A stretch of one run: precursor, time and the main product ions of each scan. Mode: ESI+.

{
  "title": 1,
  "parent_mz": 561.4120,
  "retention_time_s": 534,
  "peaks": [[109.1059,12],[111.1152,16],[137.1311,12],[161.1015,14],[181.0821,12],[234.1801,14],[234.9670,13],[249.1079,13],[261.1479,32],[263.1205,14],[267.2703,21],[275.1228,25],[276.1599,13],[282.2804,16],[298.3439,30],[310.3123,24],[312.3270,19],[412.4386,13],[420.8650,12],[461.3834,12],[496.3270,13],[536.8515,16],[543.3911,14],[558.5545,18],[559.3776,54],[559.5174,62],[559.6083,13],[561.4125,1000]]
}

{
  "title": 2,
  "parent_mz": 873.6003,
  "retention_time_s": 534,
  "peaks": [[117.0910,118],[157.1252,37],[175.1341,36],[215.1504,40],[233.1755,64],[234.1811,38],[313.2041,54],[331.2072,64],[389.2524,68],[390.2530,40],[429.2789,34],[447.2932,78],[448.3001,34],[505.3327,122],[563.3758,88],[564.3841,43],[621.4160,155],[622.4219,36],[677.4485,35],[679.4621,82],[736.4918,51],[737.4205,34],[737.5041,85],[738.4996,66],[795.5450,72],[870.6190,62],[871.5983,78],[873.5961,1000]]
}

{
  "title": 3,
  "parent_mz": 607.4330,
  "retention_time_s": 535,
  "peaks": [[109.1057,74],[135.0056,73],[137.1101,74],[137.1334,69],[145.1050,69],[151.0124,69],[163.0740,71],[167.1013,74],[169.0842,116],[195.0983,69],[197.0799,111],[198.1373,74],[257.1912,74],[275.1984,166],[307.1961,65],[347.2161,92],[348.2383,76],[349.2013,84],[411.3635,76],[433.3430,74],[448.2942,78],[583.3973,84],[604.4151,116],[604.4594,92],[605.3741,111],[605.4377,462],[605.9172,67],[607.4323,1000]]
}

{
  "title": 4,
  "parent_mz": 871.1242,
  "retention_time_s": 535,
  "peaks": [[117.0909,871],[121.0997,319],[175.1337,969],[176.1403,411],[233.1727,963],[291.2133,313],[349.2065,374],[349.2611,313],[353.2280,301],[389.2515,674],[447.2943,1000],[503.3237,313],[505.3347,705],[545.3959,331],[563.3779,890],[564.3759,423],[619.4100,331],[621.4164,558],[622.4218,442],[677.4561,362],[679.4536,994],[680.4703,337],[737.4972,779],[795.5449,331],[853.5913,460],[855.5869,319],[867.5925,301],[868.5913,448]]
}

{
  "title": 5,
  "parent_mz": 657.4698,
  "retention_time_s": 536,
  "peaks": [[99.0432,33],[100.0446,27],[119.0875,34],[173.1359,30],[211.0924,36],[213.1202,25],[227.1343,38],[277.1531,38],[313.1990,27],[317.1703,47],[319.1549,31],[347.1544,40],[359.2379,25],[363.2403,25],[373.1971,48],[375.2181,29],[400.2216,27],[401.2292,1000],[402.2353,235],[403.2362,62],[411.3630,224],[412.3692,91],[413.3482,31],[654.4749,60],[654.5918,29],[655.4528,125],[655.5956,27],[657.4697,472]]
}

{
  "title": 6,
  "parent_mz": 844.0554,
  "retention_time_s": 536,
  "peaks": [[87.0424,129],[88.0457,55],[109.1059,83],[125.0931,56],[200.1184,86],[203.1279,163],[227.2030,109],[261.1696,74],[279.1836,59],[341.1957,71],[399.2500,54],[467.3130,76],[475.2771,66],[483.3603,60],[487.2991,59],[501.2949,55],[515.3297,63],[525.3484,60],[531.3236,59],[554.8659,56],[561.3347,85],[585.3422,97],[586.3320,56],[591.3666,58],[677.4866,56],[840.6490,56],[841.5832,213],[844.0533,1000]]
}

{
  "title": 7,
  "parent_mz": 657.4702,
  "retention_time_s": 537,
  "peaks": [[95.0530,28],[95.0841,25],[139.1133,26],[153.0873,35],[263.1313,26],[289.1602,29],[308.2922,33],[317.1641,34],[353.3525,33],[373.1950,31],[374.2162,31],[375.1758,36],[375.2210,41],[377.2339,46],[399.2140,37],[400.2202,26],[401.1728,32],[401.2293,1000],[402.1756,29],[402.2323,323],[403.2375,61],[411.3627,296],[412.3658,79],[591.4557,30],[655.3879,31],[655.4733,58],[655.6074,29],[657.4694,458]]
}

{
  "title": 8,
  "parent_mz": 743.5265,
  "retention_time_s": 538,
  "peaks": [[117.0910,527],[227.1319,360],[233.1767,340],[244.1723,325],[262.2524,995],[331.2094,404],[380.2441,448],[389.2532,552],[400.2592,320],[401.2302,394],[409.2710,340],[409.7632,360],[429.2817,320],[438.2855,498],[447.2909,458],[485.2871,709],[486.2886,414],[487.3056,360],[496.3292,547],[505.3450,404],[525.3463,517],[563.3738,350],[621.4174,601],[737.5010,502],[738.5051,345],[740.5161,355],[741.5319,1000],[743.5170,808]]
}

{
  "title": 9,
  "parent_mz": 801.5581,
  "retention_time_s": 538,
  "peaks": [[87.0418,201],[115.0740,139],[117.0917,254],[161.0946,133],[186.1201,136],[189.1152,133],[227.1272,136],[233.1754,154],[371.2397,207],[380.7629,151],[389.2010,192],[389.2489,139],[390.2562,201],[409.2632,177],[438.2869,163],[447.2925,246],[467.3059,272],[501.3018,136],[505.3303,186],[545.3329,204],[547.3502,136],[563.3782,136],[621.4120,148],[687.5136,169],[795.5441,186],[799.5267,497],[800.0131,314],[801.5490,1000]]
}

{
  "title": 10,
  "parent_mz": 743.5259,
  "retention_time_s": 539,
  "peaks": [[99.0800,367],[117.0888,433],[167.0703,271],[175.1315,554],[233.1762,500],[245.2272,250],[262.2520,1000],[263.2610,358],[309.2780,267],[351.2194,279],[371.2401,279],[380.2421,458],[387.2365,258],[389.2493,304],[409.2660,342],[438.2913,329],[447.2926,646],[467.3055,354],[485.2901,346],[487.3067,254],[505.3387,663],[563.3750,592],[612.4169,408],[619.4046,283],[621.4198,533],[679.4587,275],[737.5031,508],[741.5262,967]]
}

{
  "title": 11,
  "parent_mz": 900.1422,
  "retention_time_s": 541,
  "peaks": [[117.0902,1000],[175.1324,867],[186.1241,202],[233.1739,769],[244.1675,316],[273.1862,223],[291.2143,395],[293.1901,213],[313.2003,270],[331.2090,218],[389.2502,556],[429.2770,286],[447.2893,766],[503.3148,196],[505.3338,409],[506.3283,264],[563.3707,581],[565.3790,234],[621.4186,659],[622.4201,199],[679.4527,463],[680.4684,300],[737.4986,553],[738.5009,302],[795.5413,382],[796.5468,232],[853.5908,245],[897.6658,349]]
}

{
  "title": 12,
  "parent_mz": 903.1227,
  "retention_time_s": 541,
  "peaks": [[115.0756,48],[117.0908,81],[118.0920,49],[175.1335,69],[233.1734,93],[313.1974,45],[331.2063,50],[389.2480,58],[447.2938,88],[448.2937,54],[503.3102,59],[505.3310,105],[563.3774,127],[601.4396,43],[621.4147,103],[622.4125,50],[623.4205,45],[679.4589,93],[680.4608,54],[737.4969,113],[738.5031,64],[795.5398,125],[899.6092,69],[900.6035,69],[900.6264,55],[900.6403,56],[901.6215,216],[903.1226,1000]]
}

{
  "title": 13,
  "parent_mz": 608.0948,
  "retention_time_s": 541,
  "peaks": [[115.0739,184],[117.0906,270],[157.1198,234],[175.1331,401],[197.0745,305],[211.0894,230],[233.1733,234],[291.2187,195],[307.1927,266],[308.1882,163],[313.1940,220],[331.2101,280],[351.2229,199],[371.2374,195],[380.2496,348],[389.2477,496],[409.2710,238],[445.2811,220],[447.2950,1000],[467.3064,209],[487.3279,195],[496.3365,177],[505.3341,348],[506.3283,291],[563.3754,454],[605.4404,748],[606.3865,195],[606.4401,415]]
}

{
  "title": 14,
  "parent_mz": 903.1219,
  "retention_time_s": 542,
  "peaks": [[117.0903,104],[157.1184,38],[175.1350,67],[233.1750,51],[313.1990,54],[331.2093,41],[389.2511,50],[447.2929,78],[448.2926,54],[503.3138,44],[505.3330,55],[561.3657,38],[563.3745,89],[621.4161,88],[622.4207,49],[623.4246,43],[643.4213,51],[679.4581,94],[680.4654,60],[737.4988,65],[739.5051,44],[795.5460,57],[796.5569,38],[853.5947,41],[899.6178,73],[900.6127,63],[901.0671,45],[903.1222,1000]]
}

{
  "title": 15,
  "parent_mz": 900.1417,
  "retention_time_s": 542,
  "peaks": [[99.0789,333],[115.0741,408],[117.0895,541],[175.1332,541],[215.1468,252],[233.1747,748],[309.2255,324],[349.2530,227],[371.2379,269],[389.2516,1000],[445.2800,220],[447.2916,725],[505.3376,692],[563.3748,754],[564.3804,265],[621.4183,971],[622.4202,379],[623.4217,272],[679.4561,660],[680.4694,401],[735.4872,252],[737.5010,563],[738.5052,453],[795.5432,469],[796.5467,259],[853.5787,369],[854.5862,369],[897.6548,240]]
}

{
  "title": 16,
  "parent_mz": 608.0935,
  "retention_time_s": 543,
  "peaks": [[115.0743,227],[117.0902,624],[133.1009,227],[159.1156,198],[197.0771,203],[260.2346,231],[291.2078,281],[331.2137,236],[389.2521,719],[409.2637,211],[409.7637,256],[410.2701,281],[438.2849,335],[445.2814,260],[447.2886,1000],[448.2968,219],[496.3330,343],[505.3355,455],[506.3410,203],[554.3837,223],[563.3727,827],[576.3807,182],[583.3887,252],[603.4003,248],[605.4369,673],[606.4485,285]]
}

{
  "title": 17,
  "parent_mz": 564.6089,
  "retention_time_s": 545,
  "peaks": [[89.0561,13],[110.1056,15],[111.1193,13],[121.1084,13],[133.1033,13],[166.0885,20],[267.2663,47],[276.1671,19],[278.1745,14],[282.2784,17],[293.2790,13],[296.3387,21],[298.3443,58],[299.3532,26],[310.3073,18],[311.3112,15],[312.3288,32],[518.3810,13],[531.5305,13],[548.1128,17],[561.3217,29],[561.3559,16],[561.4102,27],[562.3170,15],[562.4022,22],[562.5878,38],[562.6211,37],[564.6069,1000]]
}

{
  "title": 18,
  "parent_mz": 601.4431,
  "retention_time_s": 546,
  "peaks": [[77.0406,40],[83.0856,41],[133.0842,68],[147.1194,45],[157.1030,47],[227.1294,50],[233.1177,47],[263.1603,56],[315.1568,51],[316.1685,39],[317.1739,850],[318.1754,192],[319.1887,235],[320.1942,83],[331.1859,39],[347.2161,70],[389.2491,61],[411.3618,1000],[412.3633,427],[413.3654,75],[447.2766,39],[448.2953,48],[449.3487,53],[506.3458,40],[559.4064,39],[599.4204,68],[599.4731,44],[601.4422,310]]
}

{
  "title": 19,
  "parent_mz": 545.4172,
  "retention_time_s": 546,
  "peaks": [[105.0709,33],[119.0865,32],[151.1054,39],[159.1183,41],[161.1303,40],[177.1301,32],[231.0970,43],[233.1153,1000],[234.1202,227],[235.1184,37],[251.1250,57],[261.1459,157],[263.1627,458],[264.1641,119],[290.2851,56],[291.2041,42],[296.3325,93],[297.3420,35],[298.3469,339],[299.3489,46],[415.3109,33],[542.5652,949],[543.3138,34],[543.4101,35],[543.5701,982],[543.6880,35],[543.8088,34],[545.4172,529]]
}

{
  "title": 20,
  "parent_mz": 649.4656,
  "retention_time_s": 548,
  "peaks": [[95.0861,68],[123.1145,84],[125.0921,153],[129.0927,64],[136.1209,77],[165.0929,66],[209.0745,95],[211.0947,345],[233.0760,119],[333.1683,95],[335.1807,177],[347.2204,95],[362.1959,73],[363.2207,122],[393.2219,296],[439.3731,128],[461.3617,86],[462.3679,120],[505.3484,157],[506.3583,66],[525.8587,69],[561.4167,69],[628.7613,84],[645.4630,124],[646.4170,117],[646.4711,429],[647.4785,462],[649.4670,1000]]
}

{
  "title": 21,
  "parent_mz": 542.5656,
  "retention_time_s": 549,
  "peaks": [[97.1027,24],[98.0666,25],[100.0487,25],[105.0706,33],[109.0571,26],[117.0923,22],[132.9931,29],[133.0862,25],[133.1030,41],[136.1255,24],[151.0712,23],[151.1111,34],[210.1345,26],[219.1025,35],[221.1379,25],[231.0956,22],[233.1150,112],[250.2572,22],[261.1436,33],[263.1631,33],[264.1671,28],[290.2642,23],[290.2937,35],[298.3448,57],[333.1335,27],[539.4066,42],[539.6127,51],[542.5652,1000]]
}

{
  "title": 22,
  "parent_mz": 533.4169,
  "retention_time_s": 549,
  "peaks": [[149.0221,60],[151.1104,53],[153.0505,61],[162.9977,63],[188.1444,51],[221.1275,55],[235.1274,41],[265.1401,89],[277.1726,51],[277.2173,61],[282.2791,93],[284.3306,73],[295.8927,51],[298.3448,79],[325.2461,55],[531.3906,38],[531.4865,93],[531.5618,53],[533.4185,1000]]
}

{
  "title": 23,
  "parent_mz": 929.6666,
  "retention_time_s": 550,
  "peaks": [[115.0739,413],[117.0918,777],[157.1205,244],[175.1321,1000],[176.1337,237],[186.1243,350],[233.1746,452],[291.2151,385],[313.1984,378],[331.2086,311],[349.2563,219],[371.2390,343],[389.2483,484],[447.2916,449],[505.3352,498],[563.3776,456],[621.4188,820],[679.4583,417],[737.4999,806],[738.5049,226],[795.5388,700],[796.5435,244],[853.5816,339],[854.5867,269],[911.6218,304],[925.6144,240],[927.6412,601],[929.6633,738]]
}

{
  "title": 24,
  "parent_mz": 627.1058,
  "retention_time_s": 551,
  "peaks": [[117.0914,312],[175.1336,479],[211.0924,227],[212.0960,486],[233.1746,422],[313.1991,273],[317.1733,302],[331.2086,354],[343.1917,252],[345.2025,330],[353.2293,270],[371.2406,344],[373.2354,347],[380.2509,284],[380.7492,234],[389.2528,1000],[390.2566,298],[409.2658,298],[438.2912,372],[447.2928,652],[467.3047,266],[496.3283,255],[505.3340,372],[506.3397,273],[507.3448,238],[563.3779,404],[621.4189,539],[622.4210,252]]
}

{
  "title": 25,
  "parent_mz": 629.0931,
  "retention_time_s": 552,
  "peaks": [[117.0905,68],[283.2604,42],[291.2128,61],[313.1988,78],[317.1733,79],[331.2149,55],[342.2152,46],[345.2011,81],[351.2282,74],[361.2332,41],[371.2432,48],[389.2493,169],[390.2599,44],[409.2676,76],[429.2724,54],[438.2899,71],[447.2917,89],[467.3076,50],[487.3278,51],[488.3326,55],[496.3220,44],[505.3300,136],[563.3774,110],[564.3709,63],[621.4210,116],[622.4151,84],[627.4584,66],[629.0935,1000]]
}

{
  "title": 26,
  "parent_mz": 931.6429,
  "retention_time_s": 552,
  "peaks": [[117.0883,48],[175.1331,130],[186.1236,82],[215.1422,40],[233.1774,53],[291.2176,43],[313.1957,82],[389.2505,99],[447.2956,192],[448.2968,39],[505.3345,100],[563.3756,91],[621.4177,141],[622.4210,58],[679.4571,93],[680.4575,38],[719.4973,41],[737.4979,78],[739.5042,48],[795.5419,95],[796.5447,76],[853.5813,118],[854.5931,46],[911.6274,43],[912.6398,41],[928.6900,52],[929.6563,137],[931.6427,1000]]
}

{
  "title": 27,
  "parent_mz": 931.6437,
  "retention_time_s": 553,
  "peaks": [[117.0908,107],[157.1220,66],[175.1320,61],[186.1244,120],[215.1456,59],[233.1749,60],[291.2209,57],[313.1947,66],[331.2071,76],[389.2506,171],[445.2754,57],[447.2925,171],[505.3343,108],[506.3353,82],[563.3752,115],[564.3780,72],[621.4178,179],[622.4201,54],[679.4611,204],[680.4642,55],[737.5037,177],[738.5099,65],[795.5408,104],[796.5496,93],[853.5892,83],[928.6427,80],[929.6663,101],[931.6454,1000]]
}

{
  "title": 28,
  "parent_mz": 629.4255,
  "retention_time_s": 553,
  "peaks": [[117.0929,58],[175.1312,62],[273.1606,51],[313.2020,97],[315.1594,95],[317.1707,60],[331.2062,67],[345.2003,169],[351.2270,52],[371.2419,67],[380.2439,89],[389.2514,119],[408.2572,57],[409.2679,105],[409.7676,56],[437.2778,55],[438.2906,101],[447.2965,159],[448.3017,53],[467.3134,153],[467.8100,69],[505.3296,51],[554.8746,67],[563.3745,101],[621.4180,138],[622.4213,114],[627.4595,82],[629.4304,1000]]
}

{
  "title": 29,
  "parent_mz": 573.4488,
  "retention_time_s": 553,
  "peaks": [[76.8730,51],[106.0686,56],[135.1203,61],[139.1463,66],[157.1016,41],[159.0782,56],[175.1123,54],[211.1519,56],[227.1333,53],[236.1896,60],[261.1462,1000],[262.1525,190],[263.1519,77],[275.1663,51],[289.1777,162],[291.1566,37],[323.1557,63],[327.3073,51],[345.1880,66],[411.2726,61],[411.3611,641],[412.3274,82],[412.3686,233],[413.3669,75],[487.4057,65],[570.4446,51],[571.4738,51],[573.4479,549]]
}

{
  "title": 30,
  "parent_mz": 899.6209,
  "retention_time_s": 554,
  "peaks": [[87.0450,1000],[117.0903,480],[157.1226,238],[203.1260,539],[204.1348,228],[227.2022,417],[229.1505,296],[235.1335,199],[255.2282,553],[256.2308,214],[283.2621,238],[311.2916,971],[316.2090,194],[319.2076,209],[321.1627,194],[417.2382,408],[418.2545,189],[592.3810,228],[601.4575,267],[613.4016,257],[614.4072,364],[854.3495,194],[895.6254,374],[896.6406,354],[897.5540,248],[897.6277,379],[897.6677,743],[899.6287,708]]
}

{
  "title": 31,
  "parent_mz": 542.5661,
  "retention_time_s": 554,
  "peaks": [[91.0461,28],[105.0679,19],[107.0832,39],[111.1320,26],[121.1041,20],[125.0520,24],[133.1051,15],[157.1226,21],[217.9599,22],[229.1516,22],[233.1158,28],[238.0787,19],[250.2509,21],[261.1281,24],[266.0943,19],[289.1763,20],[290.2844,45],[291.2883,47],[298.3515,34],[467.2925,22],[538.6064,20],[539.6176,25],[540.4189,17],[540.5468,32],[541.0077,26],[542.5656,1000]]
}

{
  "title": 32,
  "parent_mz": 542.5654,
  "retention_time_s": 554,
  "peaks": [[91.0506,24],[105.0691,26],[106.0697,13],[107.0882,22],[119.0847,42],[120.9638,22],[133.1057,35],[147.1150,27],[151.0809,20],[197.0762,21],[209.0847,15],[233.1176,30],[243.1335,29],[261.1488,21],[285.1729,16],[289.1742,15],[290.2797,48],[298.3501,32],[299.3552,15],[422.9591,19],[509.3931,21],[533.4836,22],[537.1051,19],[538.6107,18],[539.5990,32],[540.3776,26],[540.5487,15],[542.5653,1000]]
}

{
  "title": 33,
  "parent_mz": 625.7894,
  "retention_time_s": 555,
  "peaks": [[157.1225,296],[167.1105,245],[175.1322,286],[259.1686,245],[313.1978,326],[317.1429,260],[317.1712,352],[343.2232,398],[345.2040,291],[371.2389,337],[379.2347,373],[380.2466,322],[389.2509,469],[409.7664,275],[429.2817,250],[438.2845,337],[447.2907,837],[467.3076,393],[505.3354,388],[506.3310,352],[525.3401,347],[525.8481,311],[563.3692,464],[564.3712,316],[621.4238,658],[622.0326,490],[623.0286,1000],[623.1577,271]]
}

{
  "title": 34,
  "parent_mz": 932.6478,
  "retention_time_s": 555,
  "peaks": [[101.0716,122],[117.0895,128],[233.1744,185],[235.1623,91],[273.1878,107],[313.1926,189],[389.2585,176],[411.2664,93],[431.2754,99],[447.2949,144],[503.3238,152],[505.3346,261],[524.3833,105],[563.3781,160],[621.4156,294],[679.4534,250],[680.4642,126],[737.4979,237],[738.5057,130],[795.5464,138],[796.5581,130],[902.0798,103],[911.6268,105],[928.6573,116],[929.6693,239],[930.6243,361],[931.1171,237],[932.6467,1000]]
}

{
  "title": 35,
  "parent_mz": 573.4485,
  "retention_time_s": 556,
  "peaks": [[93.0694,47],[104.0111,47],[109.1027,44],[113.0547,54],[124.0673,44],[124.8493,48],[167.0625,44],[167.1089,53],[191.0232,44],[225.1685,44],[249.1147,46],[255.1415,47],[261.1461,1000],[262.1502,191],[263.1594,91],[275.1629,263],[289.1762,161],[291.1971,44],[318.2126,47],[341.2952,44],[411.3657,154],[412.3669,75],[417.3300,53],[515.3564,50],[570.6148,80],[571.4285,53],[571.6133,58],[573.4483,370]]
}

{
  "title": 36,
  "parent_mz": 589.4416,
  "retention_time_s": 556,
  "peaks": [[135.1211,47],[159.1157,47],[162.9950,52],[184.8947,51],[193.1567,48],[233.1114,50],[249.1101,50],[264.9842,44],[277.1384,71],[279.1135,51],[279.1530,98],[283.2660,41],[297.1865,48],[303.1943,48],[304.1582,47],[304.1912,42],[305.1692,51],[311.2529,50],[327.3265,38],[331.1587,45],[332.2274,52],[385.8647,44],[389.3038,35],[494.5889,48],[587.4305,137],[587.4672,69],[587.5525,153],[589.4395,1000]]
}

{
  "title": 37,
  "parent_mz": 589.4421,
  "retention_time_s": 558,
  "peaks": [[123.0422,25],[148.1188,24],[152.1031,24],[159.1230,24],[193.1209,23],[194.8790,29],[195.9675,24],[197.0759,32],[214.1396,24],[249.1458,24],[249.2244,24],[253.1475,22],[254.1942,24],[275.1265,42],[279.1538,88],[305.1694,52],[307.2811,25],[309.3337,28],[311.2560,23],[331.2212,36],[359.9754,27],[385.1761,23],[395.3619,35],[412.3608,24],[441.8528,24],[587.4133,33],[587.5444,72],[589.4423,1000]]
}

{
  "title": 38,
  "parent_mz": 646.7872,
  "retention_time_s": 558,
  "peaks": [[233.1715,475],[263.1660,251],[308.2933,224],[313.1927,208],[313.6991,282],[331.2054,216],[333.1712,263],[335.1801,216],[335.3441,373],[336.3456,420],[359.2303,267],[363.2147,459],[380.2492,310],[389.2424,310],[390.2543,216],[391.2062,376],[409.2612,224],[438.2855,294],[447.2903,518],[447.3726,216],[451.3638,204],[467.3192,220],[496.3215,208],[505.3342,396],[563.3805,400],[643.6263,659],[644.4824,282],[644.6362,1000]]
}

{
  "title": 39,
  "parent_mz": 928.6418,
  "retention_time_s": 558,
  "peaks": [[87.0430,717],[117.0888,406],[157.1252,279],[175.1301,238],[177.1099,385],[203.1280,1000],[204.1286,365],[233.1754,348],[261.1715,406],[319.2113,316],[320.2190,250],[351.2200,180],[417.2430,262],[457.2255,213],[475.2926,205],[506.3285,184],[573.3729,225],[603.3990,188],[629.4719,205],[707.4384,225],[737.5154,188],[765.4982,234],[823.5426,225],[863.5620,229],[925.6461,254],[926.1486,201],[926.6541,336],[928.6486,512]]
}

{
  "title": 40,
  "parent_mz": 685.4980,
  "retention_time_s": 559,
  "peaks": [[101.0989,52],[137.1238,31],[163.1107,33],[191.1111,28],[217.1223,29],[217.1429,29],[250.1275,31],[299.0601,33],[317.1704,34],[331.1475,28],[347.2223,45],[363.2343,29],[375.2155,43],[376.2114,40],[377.2372,43],[387.2371,29],[399.2115,76],[401.2291,1000],[402.2316,317],[403.2413,50],[429.2603,28],[431.2735,74],[628.7448,32],[682.0837,29],[682.4800,28],[682.5701,47],[683.4782,115],[685.4983,525]]
}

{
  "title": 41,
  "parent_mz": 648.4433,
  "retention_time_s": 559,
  "peaks": [[117.0904,51],[273.1696,84],[313.1947,96],[335.1868,64],[363.2126,160],[364.2181,67],[380.2425,55],[389.2508,153],[391.2064,130],[409.7664,62],[438.2917,58],[447.2901,102],[448.2918,65],[467.3121,56],[487.3274,50],[496.3210,62],[496.8273,85],[497.3405,49],[505.3384,121],[524.3523,51],[545.3615,83],[563.3750,185],[583.3912,50],[621.4136,123],[645.4685,199],[645.6083,51],[646.4664,219],[648.4409,1000]]
}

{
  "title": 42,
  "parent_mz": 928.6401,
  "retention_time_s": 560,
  "peaks": [[87.0435,1000],[117.0901,539],[145.0844,205],[157.1218,372],[163.0789,179],[167.1320,171],[175.1355,419],[200.1222,423],[203.1290,436],[204.1285,201],[227.1300,201],[341.1930,184],[399.2455,218],[417.2451,179],[419.2549,184],[475.2438,171],[587.3378,218],[679.4615,252],[680.4540,184],[715.5421,179],[747.4941,175],[773.5761,179],[853.5831,167],[909.6249,201],[925.6668,372],[926.6460,244],[926.6838,427],[928.6534,778]]
}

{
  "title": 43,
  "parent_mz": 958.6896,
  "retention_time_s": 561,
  "peaks": [[99.0798,236],[115.0742,309],[117.0904,1000],[157.1224,202],[175.1301,303],[186.1260,199],[233.1762,573],[291.2189,211],[313.1980,312],[331.2203,225],[371.2384,216],[389.2538,480],[447.2941,508],[505.3357,593],[563.3746,306],[621.4215,508],[679.4639,534],[680.4642,239],[735.4852,202],[737.5007,531],[738.4991,323],[795.5409,441],[853.5866,317],[855.5922,242],[911.6213,216],[912.6287,236],[955.6990,236],[958.6799,399]]
}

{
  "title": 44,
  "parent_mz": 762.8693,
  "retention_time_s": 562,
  "peaks": [[87.0436,378],[117.0907,552],[215.1427,360],[233.1743,390],[273.1766,378],[283.2623,506],[331.2091,349],[351.2260,372],[389.2448,430],[447.2957,1000],[466.3001,372],[467.8106,349],[496.3371,471],[496.8304,355],[505.3383,523],[506.3302,366],[524.3356,372],[554.8705,506],[563.3796,587],[564.3766,483],[612.4068,552],[621.4178,884],[622.4263,360],[632.4238,395],[679.4601,442],[737.4965,552],[759.5590,372],[760.5699,465]]
}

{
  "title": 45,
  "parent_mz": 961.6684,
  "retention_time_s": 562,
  "peaks": [[117.0893,157],[131.0847,99],[133.0873,93],[175.1330,90],[186.1224,87],[233.1752,86],[331.2061,95],[389.2549,145],[447.2896,198],[505.3362,107],[563.3778,256],[621.4177,232],[679.4539,185],[680.4626,77],[737.4990,110],[738.5138,174],[739.5048,85],[795.5400,223],[796.5478,94],[853.5833,141],[855.5778,97],[911.6232,116],[958.1885,151],[958.6917,151],[959.1809,78],[959.6677,232],[960.1660,86],[961.6678,1000]]
}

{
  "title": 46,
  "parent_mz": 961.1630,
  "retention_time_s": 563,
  "peaks": [[117.0908,80],[175.1313,78],[186.1238,44],[233.1713,49],[313.2007,35],[331.2132,39],[389.2517,59],[447.2905,113],[448.2946,35],[487.3246,36],[505.3316,37],[563.3776,104],[621.4174,84],[622.4282,47],[679.4615,106],[680.4625,37],[737.4972,80],[738.4939,42],[795.5447,77],[796.5414,80],[853.5910,62],[911.6168,43],[912.6266,41],[957.6381,38],[957.6927,81],[957.7687,34],[959.6420,84],[961.1662,1000]]
}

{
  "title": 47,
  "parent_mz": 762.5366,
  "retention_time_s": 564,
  "peaks": [[87.0430,575],[99.0789,445],[117.0911,637],[175.1347,801],[233.1739,665],[291.2186,514],[380.2461,801],[380.7509,521],[389.2516,788],[409.2651,671],[409.7710,596],[438.2907,740],[447.2933,938],[448.2964,486],[467.3101,932],[496.3305,575],[503.3141,459],[505.3334,692],[554.3719,740],[554.8635,568],[563.3770,822],[583.3931,678],[621.4223,521],[679.4597,1000],[737.5092,706],[738.5107,555],[759.5523,623],[760.5809,548]]
}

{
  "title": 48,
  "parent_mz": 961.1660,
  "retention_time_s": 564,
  "peaks": [[115.0771,96],[117.0904,78],[175.1352,87],[186.1262,44],[255.1646,42],[291.2133,51],[389.2495,101],[445.2747,54],[447.2962,65],[487.3245,43],[505.3369,117],[506.3386,49],[545.3681,45],[563.3754,107],[564.3826,48],[621.4162,115],[622.4222,51],[679.4598,132],[737.4964,109],[738.5007,44],[739.5148,77],[795.5414,113],[853.5817,76],[854.5867,59],[911.6298,53],[958.6978,61],[959.6392,201],[961.1619,1000]]
}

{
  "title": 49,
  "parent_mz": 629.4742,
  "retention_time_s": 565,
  "peaks": [[99.0431,24],[123.1166,24],[149.0973,24],[153.0749,25],[211.0940,29],[306.2769,35],[315.1555,38],[317.1158,45],[317.1720,1000],[317.2735,29],[318.1758,208],[318.8736,25],[319.1832,57],[325.1321,28],[335.3539,24],[337.2639,24],[345.2029,61],[347.2195,254],[348.2258,39],[373.2270,52],[375.2498,27],[503.0571,25],[558.4597,24],[613.0916,29],[626.5017,110],[627.4559,60],[627.4985,85],[629.4711,227]]
}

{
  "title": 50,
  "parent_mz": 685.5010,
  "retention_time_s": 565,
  "peaks": [[101.0654,56],[133.0848,56],[249.1097,185],[295.8985,71],[317.1766,58],[345.2319,56],[347.2217,58],[371.2023,61],[377.2315,126],[399.2138,82],[399.2842,72],[400.2253,82],[401.1826,103],[401.2299,1000],[402.2342,153],[403.2472,119],[405.2684,64],[411.3607,89],[429.2574,66],[431.2766,100],[559.4270,69],[571.4246,68],[617.4646,60],[682.5659,108],[683.3629,87],[683.4860,132],[683.5628,85],[685.4980,657]]
}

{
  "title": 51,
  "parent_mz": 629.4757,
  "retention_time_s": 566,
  "peaks": [[97.0987,36],[99.0789,59],[115.0732,37],[163.1477,36],[195.0879,44],[217.9480,34],[221.1451,37],[294.1732,39],[314.2748,40],[315.1566,36],[317.1727,1000],[318.1744,138],[319.1888,85],[319.2230,46],[343.2264,41],[345.2006,90],[346.2105,39],[347.2204,176],[348.2260,46],[361.2375,35],[371.2505,38],[415.1850,35],[468.8173,36],[626.5026,35],[626.9100,39],[627.3454,44],[627.5020,75],[629.4721,233]]
}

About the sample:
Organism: Homo sapiens
MS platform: maXis
Run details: clinical group: transplant recipients, chronic illness; material: hand skin swab; treatment: immunosuppressant therapy after organ transplant; time: lab visit; extract: methanol 100%; method: reverse phase C18, ESI positive, maXis Impact HD; side: Left
Study: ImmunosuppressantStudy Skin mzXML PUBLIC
